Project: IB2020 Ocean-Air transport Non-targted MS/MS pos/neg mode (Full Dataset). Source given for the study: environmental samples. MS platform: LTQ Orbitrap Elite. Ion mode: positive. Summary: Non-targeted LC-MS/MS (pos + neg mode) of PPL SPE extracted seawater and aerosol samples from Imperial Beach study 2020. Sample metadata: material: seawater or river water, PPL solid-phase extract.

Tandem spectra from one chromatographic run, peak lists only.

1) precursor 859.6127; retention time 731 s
859.608 / 999, 660.428 / 9, 659.432 / 18, 227.201 / 6

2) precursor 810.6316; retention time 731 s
556.222 / 40, 555.217 / 33, 241.215 / 957, 227.200 / 999

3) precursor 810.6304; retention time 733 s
582.239 / 54, 556.222 / 85, 555.216 / 58, 283.262 / 211,
270.985 / 22, 269.246 / 25, 255.230 / 104, 241.215 / 742,
227.200 / 999, 213.184 / 25, 199.169 / 29, 185.153 / 174,
133.085 / 25, 89.059 / 31

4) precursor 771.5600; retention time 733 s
771.556 / 999, 572.384 / 12, 571.378 / 23

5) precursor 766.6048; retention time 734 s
241.215 / 999, 227.200 / 995

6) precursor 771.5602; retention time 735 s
771.557 / 999, 572.382 / 16, 571.380 / 31

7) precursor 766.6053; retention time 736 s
283.261 / 34, 255.231 / 55, 241.216 / 790, 227.200 / 999,
213.185 / 24, 185.153 / 30, 89.059 / 21

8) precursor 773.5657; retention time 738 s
773.563 / 999, 573.390 / 19, 572.385 / 18, 538.191 / 5,
293.070 / 5, 134.914 / 5

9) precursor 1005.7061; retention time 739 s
1005.701 / 999, 910.627 / 9, 793.705 / 10, 581.412 / 11,
557.054 / 10, 393.048 / 10, 326.872 / 10, 326.110 / 9,
257.205 / 9, 214.044 / 11, 192.159 / 9, 163.876 / 10,
130.033 / 8, 110.914 / 8, 100.950 / 9, 68.930 / 9,
56.953 / 8

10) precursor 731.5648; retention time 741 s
731.722 / 28, 731.562 / 999, 730.541 / 179

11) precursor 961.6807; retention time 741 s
961.919 / 35, 961.841 / 44, 961.675 / 999

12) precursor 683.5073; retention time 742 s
683.504 / 999, 484.331 / 5, 483.327 / 12

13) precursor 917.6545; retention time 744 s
917.650 / 999

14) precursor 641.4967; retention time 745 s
641.493 / 999, 640.483 / 270

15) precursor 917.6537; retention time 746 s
917.650 / 999, 717.462 / 7

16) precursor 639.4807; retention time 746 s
639.478 / 999, 439.300 / 6

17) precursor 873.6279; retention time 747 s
873.833 / 38, 873.769 / 39, 873.624 / 999

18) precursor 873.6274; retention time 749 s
873.623 / 999, 673.443 / 8

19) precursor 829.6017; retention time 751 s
829.598 / 999, 629.426 / 7

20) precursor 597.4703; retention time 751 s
597.468 / 999, 596.457 / 101

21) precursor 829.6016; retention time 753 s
829.598 / 999, 629.418 / 8

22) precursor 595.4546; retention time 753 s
595.452 / 999, 594.477 / 37

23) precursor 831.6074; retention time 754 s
831.604 / 999, 630.417 / 14, 417.751 / 8

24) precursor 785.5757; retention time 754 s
686.919 / 999, 604.421 / 844, 526.257 / 833, 282.721 / 789,
147.081 / 852, 141.114 / 907, 83.115 / 845, 77.992 / 798,
50.941 / 715

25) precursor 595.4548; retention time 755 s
595.452 / 999, 396.279 / 8, 395.275 / 34

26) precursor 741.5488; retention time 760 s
741.546 / 999, 541.370 / 6

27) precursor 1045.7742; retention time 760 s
1045.775 / 717, 1024.701 / 109, 999.482 / 113, 748.318 / 131,
747.512 / 575, 746.509 / 999, 745.504 / 613, 542.912 / 168,
355.957 / 102, 294.277 / 110, 183.927 / 117, 172.089 / 117,
140.114 / 160, 106.062 / 107, 105.859 / 154, 61.002 / 99

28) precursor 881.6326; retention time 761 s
881.628 / 999, 733.751 / 6, 227.200 / 15

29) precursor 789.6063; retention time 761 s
789.604 / 999, 227.200 / 19, 195.002 / 11, 64.046 / 5

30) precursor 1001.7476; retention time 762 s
703.486 / 551, 702.481 / 999, 701.478 / 430, 427.662 / 78,
263.997 / 71, 185.024 / 112, 82.920 / 65, 68.945 / 64,
67.955 / 61

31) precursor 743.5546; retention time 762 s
743.553 / 999, 626.527 / 6, 543.369 / 7, 542.365 / 7,
514.339 / 7, 197.833 / 6

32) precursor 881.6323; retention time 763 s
881.628 / 999, 822.884 / 8, 613.654 / 9, 609.110 / 8,
599.698 / 8, 487.848 / 8, 469.247 / 9, 375.931 / 9,
269.247 / 16, 258.216 / 9, 227.200 / 31, 135.157 / 9,
75.933 / 8, 71.028 / 9, 71.025 / 10, 67.040 / 8

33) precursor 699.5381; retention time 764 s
699.534 / 999, 697.512 / 5, 670.472 / 7, 669.476 / 17,
427.253 / 13, 287.195 / 7

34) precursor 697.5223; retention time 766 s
697.519 / 999

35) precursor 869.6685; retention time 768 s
869.660 / 999, 571.405 / 57, 570.403 / 274, 569.400 / 539

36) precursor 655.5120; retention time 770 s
655.509 / 999, 653.493 / 14

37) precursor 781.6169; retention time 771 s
781.613 / 794, 555.214 / 26, 482.351 / 310, 481.348 / 999

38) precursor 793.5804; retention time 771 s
793.576 / 999, 643.228 / 5, 610.350 / 6, 498.341 / 16,
497.338 / 6, 492.353 / 5, 269.247 / 26, 227.199 / 29,
227.164 / 9, 199.132 / 13, 146.924 / 5

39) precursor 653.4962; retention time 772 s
653.494 / 999

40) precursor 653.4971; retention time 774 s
653.494 / 999, 453.317 / 8

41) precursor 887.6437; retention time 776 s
887.638 / 999, 812.980 / 16, 718.486 / 13, 688.460 / 25,
687.463 / 19, 680.471 / 13, 656.303 / 16, 644.481 / 15,
570.313 / 13, 537.582 / 16, 463.682 / 13, 463.032 / 16,
433.109 / 15, 374.185 / 14, 258.950 / 14, 235.140 / 14,
230.186 / 13, 220.279 / 13

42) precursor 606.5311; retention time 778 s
324.259 / 115, 323.254 / 125, 227.200 / 999

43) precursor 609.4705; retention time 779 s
609.468 / 999

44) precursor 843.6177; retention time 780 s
843.614 / 999, 772.789 / 19, 522.262 / 18, 477.350 / 17,
455.720 / 17, 340.898 / 15, 218.001 / 15, 211.900 / 16,
197.171 / 17, 124.025 / 16, 76.942 / 23, 61.931 / 18,
55.958 / 15

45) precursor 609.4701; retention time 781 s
609.468 / 999

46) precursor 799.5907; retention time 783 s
799.587 / 999, 797.570 / 27, 600.412 / 10, 599.409 / 19,
572.380 / 9, 571.378 / 17, 104.106 / 10

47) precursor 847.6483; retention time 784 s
847.644 / 999, 710.847 / 6, 503.746 / 6, 496.305 / 6,
494.725 / 6, 467.336 / 6, 467.266 / 5, 339.243 / 5,
331.330 / 5, 309.279 / 24, 227.201 / 19, 213.010 / 6,
210.259 / 5, 203.795 / 5, 101.103 / 5, 84.010 / 5,
72.915 / 5

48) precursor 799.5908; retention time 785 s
799.588 / 999, 797.570 / 20, 600.412 / 7, 599.412 / 17,
572.384 / 7, 571.380 / 18, 104.107 / 5

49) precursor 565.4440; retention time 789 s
565.442 / 999

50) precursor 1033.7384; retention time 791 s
1033.733 / 999, 959.625 / 21, 869.342 / 19, 519.692 / 19,
283.262 / 28, 185.816 / 18, 170.897 / 20, 112.066 / 16,
109.037 / 17, 63.048 / 18

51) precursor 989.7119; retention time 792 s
989.960 / 46, 989.881 / 42, 989.707 / 999

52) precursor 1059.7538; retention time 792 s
1059.748 / 999, 1026.720 / 27, 1025.741 / 104, 946.226 / 15,
737.686 / 26, 592.399 / 16, 588.402 / 14, 540.897 / 17,
443.009 / 16, 387.413 / 15, 387.367 / 15, 365.033 / 17,
227.015 / 15, 150.060 / 14, 146.111 / 15, 136.021 / 15,
118.842 / 15, 88.948 / 15

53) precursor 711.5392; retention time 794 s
711.535 / 999, 511.357 / 6, 483.326 / 7

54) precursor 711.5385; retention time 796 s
711.535 / 999, 511.361 / 6, 483.326 / 6

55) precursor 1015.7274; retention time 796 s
1015.723 / 999, 982.705 / 11, 981.725 / 16, 807.927 / 6

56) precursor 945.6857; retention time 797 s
945.918 / 33, 945.841 / 35, 945.681 / 999

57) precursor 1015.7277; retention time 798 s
1015.722 / 999, 733.903 / 10, 514.139 / 11, 514.061 / 14,
455.152 / 10, 324.159 / 10, 309.275 / 9, 303.960 / 11,
301.727 / 9, 291.030 / 9, 238.193 / 10, 227.200 / 18,
141.945 / 11, 117.083 / 10, 114.044 / 10, 72.883 / 9

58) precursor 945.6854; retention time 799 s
945.680 / 999, 929.161 / 7, 911.658 / 15, 842.356 / 6,
823.684 / 6, 756.224 / 6, 701.561 / 6, 529.454 / 7,
492.819 / 6, 485.442 / 6, 367.093 / 5, 274.330 / 5,
168.181 / 6, 79.897 / 6, 61.922 / 6

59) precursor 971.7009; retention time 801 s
971.696 / 999, 937.672 / 7

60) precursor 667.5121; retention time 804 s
667.509 / 999, 467.332 / 5

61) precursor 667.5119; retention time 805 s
667.509 / 999, 468.334 / 5, 467.332 / 17, 439.301 / 15

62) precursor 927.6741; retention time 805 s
927.669 / 999, 893.653 / 5

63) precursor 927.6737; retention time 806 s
927.671 / 999, 893.650 / 5

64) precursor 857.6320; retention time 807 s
857.834 / 30, 857.628 / 999

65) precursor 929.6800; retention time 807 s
929.676 / 999, 894.652 / 23, 678.112 / 11

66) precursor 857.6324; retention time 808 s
857.629 / 999

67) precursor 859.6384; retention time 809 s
859.635 / 999, 857.628 / 142

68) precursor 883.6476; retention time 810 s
883.643 / 999, 849.625 / 5

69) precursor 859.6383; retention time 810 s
859.636 / 999, 782.067 / 8, 685.249 / 7, 550.475 / 8,
529.672 / 7, 465.258 / 7, 438.820 / 9, 433.792 / 7,
356.087 / 7, 193.908 / 7, 124.840 / 7, 90.878 / 8

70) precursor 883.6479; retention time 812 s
883.857 / 35, 883.795 / 35, 883.644 / 999

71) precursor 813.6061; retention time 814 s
813.792 / 31, 813.602 / 999

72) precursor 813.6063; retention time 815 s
813.794 / 31, 813.735 / 27, 813.603 / 999

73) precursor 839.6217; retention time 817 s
839.617 / 999

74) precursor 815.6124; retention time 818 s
815.610 / 999, 689.564 / 9, 460.262 / 10, 410.332 / 9,
394.237 / 9, 356.851 / 10, 199.059 / 11, 172.902 / 11,
86.082 / 9, 83.931 / 8, 69.972 / 9, 52.019 / 9,
51.941 / 8
